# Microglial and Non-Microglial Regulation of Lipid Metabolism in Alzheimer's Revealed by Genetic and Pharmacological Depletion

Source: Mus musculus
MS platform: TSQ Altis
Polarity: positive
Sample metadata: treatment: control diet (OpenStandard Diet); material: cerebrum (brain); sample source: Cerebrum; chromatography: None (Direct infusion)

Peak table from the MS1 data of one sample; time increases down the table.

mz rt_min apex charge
778.1 0.05 3.3e5 -
710.4 0.07 4.5e5 -
568.7 0.07 2.9e5 -
618.1 0.09 6.8e5 -
755.4 0.10 4.5e5 -
718.0 0.10 3.5e5 -
656.7 0.11 3.3e5 -
695.0 0.11 3.2e5 -
720.1 0.11 3.1e5 -
803.0 0.11 2.6e5 -
558.4 0.12 3.3e5 -
581.7 0.14 9.1e5 -
675.8 0.14 5.5e5 -
728.2 0.14 4.1e5 -
750.7 0.14 3.1e5 1
523.9 0.15 4.1e5 -
776.5 0.15 4.0e5 -
781.8 0.15 2.7e5 -
759.6 0.16 2.6e5 -
712.8 0.16 2.4e5 -
547.8 0.17 2.9e5 -
526.6 0.19 1.6e5 -
662.8 0.20 4.6e5 -
566.8 0.20 4.5e5 -
570.5 0.21 9.4e5 -
733.2 0.21 4.7e5 -
678.9 0.21 3.8e5 -
604.5 0.22 5.4e5 -
753.6 0.22 5.3e5 -
684.7 0.22 3.2e5 -
567.3 0.23 5.2e5 -
635.1 0.23 4.3e5 -
834.1 0.23 3.6e5 -
820.3 0.23 3.1e5 -
591.5 0.25 9.1e5 -
563.4 0.25 8.0e5 -
515.1 0.25 6.5e5 -
803.8 0.25 2.7e5 -
760.5 0.26 6.8e6 1
512.3 0.26 3.3e5 -
583.9 0.27 2.0e6 -
505.5 0.27 4.0e5 -
